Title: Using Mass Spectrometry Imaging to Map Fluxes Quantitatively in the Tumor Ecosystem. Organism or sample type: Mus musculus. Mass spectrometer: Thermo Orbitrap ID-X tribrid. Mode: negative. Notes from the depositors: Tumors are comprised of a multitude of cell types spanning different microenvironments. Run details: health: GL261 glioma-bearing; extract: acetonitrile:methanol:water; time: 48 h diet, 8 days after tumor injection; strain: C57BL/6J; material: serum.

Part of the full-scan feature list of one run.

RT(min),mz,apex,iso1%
1.70,256.239,4.9e4,11
1.70,598.405,4.2e4,-
1.70,594.392,4.1e4,-
1.70,524.279,3.8e4,-
1.70,596.399,3.7e4,-
1.70,597.402,3.6e4,-
1.70,225.163,3.6e4,-
1.70,599.409,3.4e4,-
1.70,94.982,3.3e4,-
1.70,237.127,3.1e4,23
1.70,601.415,2.9e4,-
1.70,502.286,2.6e4,-
1.70,284.270,2.2e4,-
1.70,602.418,2.1e4,58
1.70,414.253,1.8e4,-
1.70,96.960,1.7e4,-
1.70,570.343,1.7e4,-
1.70,602.311,1.6e4,-
1.70,478.296,1.5e4,-
1.70,76.971,1.5e4,-
1.70,564.332,1.5e4,47
1.70,518.326,1.5e4,-
1.70,416.260,1.5e4,-
1.70,123.903,1.4e4,-
1.70,603.315,1.1e4,-
1.70,567.341,9.8e3,-
1.70,323.060,9.7e3,-
1.70,98.956,8.3e3,-
1.70,423.284,8.0e3,-
1.70,93.009,8.0e3,-
1.70,158.082,6.8e3,-
1.70,173.046,6.6e3,-
1.70,235.171,6.3e3,-
1.70,224.985,6.2e3,-
1.70,127.040,6.0e3,-
1.70,463.284,5.8e3,-
1.70,111.000,5.6e3,-
1.74,572.381,9.8e4,-
1.74,225.161,9.1e4,-
1.74,573.384,8.6e4,39
1.74,409.237,7.9e4,34
1.74,500.280,7.9e4,52
1.74,325.185,7.5e4,14
1.74,433.237,7.4e4,37
1.74,311.169,7.2e4,18
1.74,89.016,6.8e4,-
1.74,78.959,6.6e4,-
1.74,182.989,6.3e4,-
1.74,479.290,6.1e4,28
1.74,237.124,5.9e4,12
1.74,412.247,5.9e4,39
1.74,554.312,5.0e4,47
1.74,88.012,5.0e4,-
1.74,503.289,4.6e4,25
1.74,436.247,4.6e4,-
1.74,452.279,4.5e4,-
1.74,116.929,4.5e4,-
1.74,595.395,3.6e4,-
1.74,123.902,3.6e4,-
1.74,435.253,3.3e4,-
1.74,339.200,3.3e4,-
1.74,135.974,3.2e4,-
1.74,455.289,3.0e4,-
1.74,578.311,2.5e4,38
1.74,411.243,2.5e4,-
1.74,526.286,2.0e4,-
1.74,297.153,2.0e4,-
1.74,415.257,2.0e4,-
1.74,438.262,1.9e4,-
1.74,460.259,1.9e4,-
1.74,459.252,1.8e4,-
1.74,145.051,1.8e4,-
1.74,125.900,1.7e4,-
1.74,540.332,1.7e4,43
1.74,554.348,1.7e4,50
1.74,105.960,1.7e4,-
1.74,530.302,1.6e4,-
1.74,68.996,1.6e4,-
1.74,494.327,1.6e4,45
1.74,454.286,1.5e4,-
1.74,557.357,1.4e4,-
1.74,497.337,1.2e4,50
1.74,482.317,1.2e4,-
1.74,462.263,1.1e4,-
1.74,521.336,1.1e4,-
1.74,422.280,1.0e4,-
1.74,498.263,1.0e4,-
1.74,135.975,1.0e4,-
1.74,417.264,9.9e3,-
1.74,458.300,9.8e3,-
1.74,221.155,9.7e3,-
1.74,239.140,9.7e3,-
1.74,236.096,9.6e3,-
1.74,436.284,9.2e3,-
1.74,460.306,8.6e3,-
1.74,457.236,8.6e3,-
1.74,421.276,8.0e3,-
1.74,463.270,6.6e3,-
1.74,180.019,6.5e3,-
1.74,506.312,5.6e3,-
